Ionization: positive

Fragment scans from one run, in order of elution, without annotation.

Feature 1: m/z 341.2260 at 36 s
[110.075,1000]; [70.068,964]; [84.084,624]; [130.090,464]; [147.119,296]; [129.106,273]; [84.047,225]; [86.101,208]; [244.175,162]; [83.063,155]; [98.064,131]; [126.056,106]; [155.095,106]; [288.127,99]

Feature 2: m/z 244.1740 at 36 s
[84.084,1000]; [70.068,412]; [83.065,238]; [110.074,237]; [84.049,201]; [130.090,141]; [112.042,135]; [93.039,105]; [120.085,102]; [82.070,89]; [86.102,89]; [110.057,76]; [93.049,76]; [130.072,74]

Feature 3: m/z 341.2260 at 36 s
[70.069,1000]; [110.075,959]; [84.085,730]; [129.107,283]; [130.088,283]; [147.118,258]; [83.060,194]; [98.063,182]; [86.098,179]; [210.085,160]; [84.046,140]; [244.175,124]; [123.062,113]; [93.048,111]

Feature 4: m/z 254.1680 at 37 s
[195.118,1000]; [98.064,692]; [125.075,608]; [167.123,581]; [70.069,251]; [122.101,144]; [110.076,139]; [196.122,132]; [93.050,77]; [99.069,64]; [154.078,56]; [97.079,49]; [168.126,45]; [80.053,39]

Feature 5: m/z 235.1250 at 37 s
[110.075,1000]; [93.049,253]; [83.064,223]; [82.056,126]; [81.049,122]; [70.069,68]; [111.077,66]; [162.109,63]; [121.043,40]; [95.063,32]; [94.051,27]; [217.111,21]; [122.074,19]; [235.123,19]

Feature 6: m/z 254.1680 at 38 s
[195.120,1000]; [125.075,776]; [167.124,591]; [98.064,565]; [70.069,196]; [122.100,160]; [110.075,134]; [196.124,101]; [154.079,98]; [84.084,61]; [99.068,60]; [83.067,54]; [97.079,51]; [168.127,51]

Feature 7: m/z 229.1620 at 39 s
[86.100,1000]; [70.069,894]; [84.084,358]; [84.049,219]; [72.085,195]; [70.097,137]; [110.066,117]; [72.076,78]; [188.051,76]; [98.066,74]; [120.065,69]; [83.065,67]; [67.062,65]; [183.232,61]

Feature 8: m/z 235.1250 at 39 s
[110.076,1000]; [93.049,210]; [83.064,159]; [82.057,113]; [70.069,88]; [81.049,62]; [95.062,34]; [111.074,33]; [121.043,31]; [162.111,26]; [154.079,26]; [235.126,21]; [107.058,18]; [111.084,16]

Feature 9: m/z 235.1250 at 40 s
[110.076,1000]; [93.049,210]; [82.056,206]; [83.064,192]; [81.049,157]; [70.067,81]; [162.109,55]; [111.078,50]; [95.064,38]; [120.082,36]; [154.077,32]; [137.077,31]; [149.074,25]; [84.066,25]

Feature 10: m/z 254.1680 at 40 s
[195.119,1000]; [125.075,745]; [167.123,561]; [98.063,536]; [70.069,170]; [122.101,142]; [154.078,124]; [110.075,119]; [196.123,111]; [97.080,86]; [99.069,71]; [168.127,48]; [153.070,35]; [126.079,34]

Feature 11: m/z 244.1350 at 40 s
[84.085,1000]; [86.101,524]; [84.049,413]; [70.069,311]; [110.075,241]; [83.064,237]; [143.074,162]; [95.074,158]; [176.075,154]; [82.069,130]; [155.082,117]; [91.058,111]; [130.058,109]; [95.057,101]

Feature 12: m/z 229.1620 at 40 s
[86.100,1000]; [70.067,794]; [97.041,370]; [84.051,208]; [87.098,192]; [154.067,132]; [83.076,125]; [84.084,125]; [160.089,100]; [157.069,95]; [108.061,86]; [82.071,72]; [104.058,69]; [69.073,65]

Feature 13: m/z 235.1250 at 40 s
[110.075,1000]; [93.049,280]; [83.064,242]; [82.057,103]; [162.109,80]; [70.070,68]; [81.048,65]; [154.081,49]; [95.065,35]; [103.057,32]; [94.048,30]; [121.080,25]; [111.079,23]; [217.115,22]

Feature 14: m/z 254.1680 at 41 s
[195.119,1000]; [125.075,677]; [98.063,625]; [167.123,503]; [70.068,267]; [122.100,156]; [196.120,149]; [110.073,95]; [154.078,67]; [168.125,61]; [97.081,56]; [150.100,47]; [126.078,38]; [166.141,32]

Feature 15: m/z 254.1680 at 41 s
[195.119,1000]; [125.075,707]; [98.064,606]; [167.123,409]; [70.069,191]; [122.101,140]; [196.122,103]; [154.077,72]; [97.081,55]; [84.085,44]; [126.078,36]; [99.067,36]; [168.125,33]; [80.051,32]

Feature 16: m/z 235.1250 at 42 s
[110.076,1000]; [93.049,211]; [83.064,194]; [81.049,128]; [82.056,94]; [162.110,93]; [70.069,64]; [111.079,48]; [95.065,41]; [153.073,29]; [84.085,27]; [121.046,23]; [120.080,20]; [160.087,18]

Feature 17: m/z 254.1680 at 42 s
[195.119,1000]; [125.076,845]; [167.123,614]; [98.063,546]; [70.069,208]; [122.101,97]; [126.081,93]; [196.123,84]; [80.054,83]; [154.077,79]; [110.075,75]; [99.070,74]; [93.047,63]; [97.083,57]

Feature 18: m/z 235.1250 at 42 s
[110.075,1000]; [93.048,323]; [83.064,203]; [82.056,143]; [81.046,122]; [111.078,64]; [146.060,50]; [70.069,44]; [162.108,44]; [68.053,21]; [121.046,21]; [154.074,20]; [149.073,18]; [133.095,17]

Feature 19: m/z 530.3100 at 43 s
[127.091,1000]; [229.161,755]; [70.068,580]; [155.087,480]; [120.085,192]; [183.154,81]; [128.093,78]; [217.141,69]; [230.166,69]; [256.150,51]; [284.139,50]; [121.088,37]; [257.149,35]; [108.059,33]

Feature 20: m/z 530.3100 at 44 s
[127.091,1000]; [229.162,652]; [155.086,552]; [70.069,430]; [120.085,205]; [284.143,73]; [183.156,62]; [230.163,62]; [110.075,49]; [256.152,43]; [217.148,41]; [86.100,38]; [217.130,32]; [261.142,28]

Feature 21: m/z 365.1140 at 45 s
[203.058,1000]; [110.073,542]; [146.065,291]; [130.070,223]; [93.047,216]; [70.066,183]; [118.072,168]; [185.045,151]; [229.105,129]; [365.114,112]; [167.069,110]; [178.138,105]; [166.067,99]; [180.088,98]

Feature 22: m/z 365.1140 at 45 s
[110.074,1000]; [203.060,686]; [146.066,373]; [144.086,317]; [120.085,267]; [156.087,253]; [118.067,252]; [204.067,188]; [185.041,173]; [234.127,160]; [236.048,154]; [136.083,145]; [73.041,126]; [130.068,118]

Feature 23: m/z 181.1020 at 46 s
[91.058,1000]; [125.076,777]; [115.058,489]; [70.068,287]; [77.043,148]; [95.053,147]; [107.050,115]; [119.054,114]; [140.055,109]; [153.107,100]; [142.067,87]; [84.049,80]; [141.057,78]; [116.058,78]

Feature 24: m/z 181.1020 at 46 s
[125.075,1000]; [91.058,943]; [115.058,807]; [70.069,526]; [181.103,408]; [77.043,274]; [123.047,266]; [95.051,170]; [107.053,164]; [116.062,142]; [84.048,139]; [119.053,136]; [97.082,117]; [168.075,105]

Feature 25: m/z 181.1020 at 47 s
[125.076,1000]; [115.059,581]; [70.069,549]; [91.058,298]; [181.103,199]; [77.042,157]; [68.055,154]; [98.064,136]; [168.072,105]; [126.077,103]; [118.070,99]; [97.080,91]; [142.071,86]; [80.052,72]

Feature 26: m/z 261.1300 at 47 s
[107.053,1000]; [91.057,344]; [136.080,278]; [98.063,161]; [119.053,153]; [70.069,134]; [154.078,124]; [113.076,87]; [77.042,70]; [108.057,63]; [155.084,42]; [137.081,37]; [84.048,35]; [92.060,27]

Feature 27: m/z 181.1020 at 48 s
[125.076,1000]; [115.058,689]; [91.059,629]; [70.068,352]; [181.103,303]; [84.048,256]; [77.042,241]; [95.052,204]; [168.073,184]; [119.053,152]; [97.081,138]; [98.062,114]; [127.059,80]; [107.054,78]

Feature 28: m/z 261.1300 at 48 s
[107.053,1000]; [91.058,318]; [136.079,317]; [98.063,172]; [70.069,125]; [119.053,121]; [154.079,113]; [77.042,69]; [108.056,61]; [113.073,52]; [137.081,45]; [92.060,44]; [96.048,43]; [155.084,29]

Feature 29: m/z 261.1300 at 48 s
[107.053,1000]; [136.080,479]; [119.053,214]; [154.079,177]; [113.075,96]; [155.084,79]; [153.071,79]; [137.081,64]; [108.057,56]; [91.057,51]; [98.063,43]; [188.111,26]; [147.047,26]; [206.085,23]

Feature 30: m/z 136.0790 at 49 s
[91.059,1000]; [77.042,467]; [107.053,394]; [92.046,232]; [65.045,130]; [95.062,103]; [74.014,81]; [111.036,76]; [92.026,71]; [79.057,68]; [119.044,68]; [80.975,59]; [92.062,54]
